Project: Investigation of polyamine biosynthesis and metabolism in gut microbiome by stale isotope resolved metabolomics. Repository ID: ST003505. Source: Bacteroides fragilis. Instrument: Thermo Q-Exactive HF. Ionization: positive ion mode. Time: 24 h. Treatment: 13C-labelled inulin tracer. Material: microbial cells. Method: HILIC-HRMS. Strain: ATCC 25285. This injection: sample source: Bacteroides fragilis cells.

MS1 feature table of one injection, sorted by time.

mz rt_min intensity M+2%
527.2821 4.14 1.0e6 -
556.3090 4.14 1.0e6 -
356.1923 4.14 9.7e5 -
361.2074 4.14 9.5e5 -
242.1497 4.14 8.6e5 -
331.1970 4.14 8.0e5 -
655.3410 4.14 7.8e5 -
563.2610 4.14 7.3e5 -
582.2867 4.14 6.9e5 -
107.0494 4.14 6.3e5 -
375.2233 4.14 6.0e5 -
393.2123 4.14 6.0e5 -
683.3716 4.14 5.2e5 -
407.1922 4.14 4.2e5 -
373.2806 4.14 4.0e5 -
432.2450 4.14 3.9e5 -
442.1963 4.14 3.8e5 -
453.2455 4.14 3.8e5 -
582.3242 4.14 3.7e5 -
552.2661 4.14 3.6e5 -
525.2671 4.14 3.4e5 -
202.0532 4.14 3.2e5 -
706.3218 4.14 3.2e5 -
261.1230 4.14 3.1e5 -
470.3336 4.14 3.1e5 -
614.3500 4.14 3.0e5 -
255.0649 4.14 3.0e5 -
341.1813 4.14 2.9e5 -
314.1707 4.14 2.8e5 -
456.2448 4.14 2.6e5 -
261.1442 4.14 2.5e5 -
230.1517 4.14 2.5e5 -
297.1555 4.14 2.3e5 -
370.2084 4.14 2.3e5 -
166.0793 4.15 2.4e6 -
383.2034 4.15 1.9e6 -
444.2447 4.15 1.8e6 -
166.0778 4.15 1.7e6 -
430.2289 4.15 1.2e6 -
497.2713 4.15 1.1e6 -
554.2932 4.15 1.1e6 -
167.0831 4.15 1.1e6 -
501.2666 4.15 1.1e6 -
255.1450 4.15 1.1e6 -
373.2078 4.15 9.7e5 -
395.2024 4.15 7.8e5 -
508.2526 4.15 7.4e5 -
336.1552 4.15 6.6e5 -
404.1922 4.15 6.5e5 -
522.2556 4.15 6.3e5 -
397.2197 4.15 6.1e5 -
674.3496 4.15 6.1e5 -
166.0725 4.15 5.3e5 -
330.1656 4.15 5.0e5 -
465.2340 4.15 4.8e5 -
458.2606 4.15 4.2e5 -
197.1284 4.15 4.2e5 -
417.2137 4.15 3.5e5 -
592.2716 4.15 3.3e5 -
77.0395 4.15 3.3e5 -
587.2843 4.15 3.3e5 -
374.1732 4.15 2.8e5 -
388.2186 4.15 2.8e5 -
182.0812 4.16 1.5e6 -
347.1918 4.16 1.3e6 -
149.0597 4.16 9.6e5 -
168.0902 4.16 9.0e5 -
146.0811 4.16 6.2e5 -
306.1658 4.16 6.1e5 -
209.0920 4.16 5.7e5 -
304.8754 4.16 5.6e5 -
540.2777 4.16 4.0e5 -
186.0761 4.16 3.1e5 -
350.1711 4.16 2.7e5 -
185.0920 4.17 1.4e6 -
365.1916 4.17 8.2e5 -
569.2923 4.17 6.4e5 -
331.1620 4.17 5.1e5 -
354.2019 4.17 4.5e5 -
277.1182 4.17 3.5e5 -
374.2032 4.17 3.4e5 -
464.2136 4.17 3.3e5 -
411.1984 4.17 3.0e5 -
233.1131 4.17 2.4e5 -
351.1759 4.18 1.5e6 -
166.2078 4.18 1.4e6 -
165.9628 4.18 9.6e5 -
571.2535 4.18 7.8e5 -
457.2408 4.18 6.1e5 -
491.2498 4.18 5.7e5 -
316.1290 4.18 5.1e5 -
340.1864 4.18 4.5e5 -
550.2506 4.18 4.3e5 -
165.9667 4.18 4.3e5 -
502.2691 4.18 3.6e5 -
366.1773 4.18 2.9e5 -
654.3451 4.18 2.7e5 -
397.2070 4.18 2.5e5 -
558.2875 4.18 2.4e5 -
469.2403 4.19 1.5e6 -
524.2466 4.19 7.1e5 -
422.2124 4.19 5.9e5 -
499.2506 4.19 5.1e5 -
165.8480 4.19 3.3e5 -
374.2284 4.19 3.3e5 -
210.0872 4.19 2.9e5 -
488.2710 4.19 2.5e5 -
213.0869 4.19 2.5e5 -
276.1439 4.20 1.3e6 -
475.2216 4.20 1.1e6 -
190.0862 4.20 1.0e6 -
229.0641 4.20 9.0e5 -
215.1026 4.20 8.0e5 -
446.2242 4.20 7.0e5 -
417.2337 4.20 6.0e5 -
310.1283 4.20 5.9e5 -
443.2248 4.20 4.9e5 -
576.3019 4.20 4.7e5 -
300.1551 4.20 4.5e5 -
585.3243 4.20 4.0e5 -
514.2869 4.20 3.7e5 -
605.2992 4.20 3.3e5 -
393.1759 4.20 3.2e5 -
458.1915 4.20 2.6e5 -
193.0642 4.20 2.6e5 -
232.1542 4.20 2.3e5 -
359.1920 4.21 1.5e6 -
381.1867 4.21 1.1e6 -
168.0931 4.21 9.0e5 -
360.2124 4.21 8.7e5 -
392.1811 4.21 8.7e5 -
312.1662 4.21 8.6e5 -
315.1657 4.21 8.3e5 -
538.2502 4.21 7.5e5 -
316.1501 4.21 7.1e5 -
343.1609 4.21 5.5e5 -
474.2558 4.21 5.0e5 -
504.2633 4.21 4.9e5 -
357.1765 4.21 4.3e5 -
481.2282 4.21 4.1e5 -
531.2770 4.21 4.0e5 -
234.1335 4.21 3.8e5 -
302.1340 4.21 3.2e5 -
453.2089 4.21 2.9e5 -
447.1580 4.21 2.6e5 -
238.1072 4.21 2.6e5 -
705.3194 4.21 2.4e5 -
387.1871 4.21 2.4e5 -
166.0926 4.22 1.2e6 -
220.1178 4.22 6.8e5 -
272.1238 4.22 4.9e5 -
269.1242 4.22 4.9e5 -
416.2134 4.22 4.1e5 -
487.2514 4.22 3.7e5 -
570.2891 4.22 3.6e5 -
342.1768 4.22 3.4e5 -
330.0595 4.22 3.3e5 -
748.3684 4.22 3.1e5 -
217.0641 4.22 2.9e5 -
284.1239 4.22 2.6e5 -
302.1707 4.23 2.5e6 -
253.1293 4.23 2.4e6 -
369.1877 4.23 1.8e6 -
366.1657 4.23 1.6e6 -
227.1025 4.23 1.4e6 -
230.0481 4.23 1.2e6 -
293.1129 4.23 7.6e5 -
229.0403 4.23 5.8e5 -
132.0656 4.23 5.6e5 -
433.2289 4.23 5.3e5 -
304.8691 4.23 5.2e5 -
355.1606 4.23 5.0e5 -
473.2352 4.23 4.6e5 -
377.1454 4.23 3.8e5 -
158.0812 4.23 3.3e5 -
447.2447 4.23 3.2e5 -
401.2027 4.23 3.0e5 -
310.1391 4.23 2.7e5 -
303.1659 4.24 1.7e6 -
472.2399 4.24 1.4e6 -
604.2970 4.24 8.8e5 -
429.2339 4.24 6.9e5 -
372.1876 4.24 6.7e5 -
162.0954 4.24 2.4e5 -
373.1713 4.25 1.3e6 -
346.1970 4.25 8.5e5 -
333.1758 4.25 5.9e5 -
612.2984 4.25 5.1e5 -
396.1760 4.25 4.8e5 -
402.1981 4.25 3.6e5 -
168.0766 4.25 2.8e5 -
194.0481 4.25 2.4e5 -
232.1291 4.26 2.7e6 -
408.1973 4.26 5.3e5 -
337.1600 4.26 4.6e5 -
345.1761 4.26 4.3e5 -
370.1911 4.26 3.5e5 -
312.1298 4.26 3.3e5 -
560.2921 4.26 3.1e5 -
254.1326 4.26 3.0e5 -
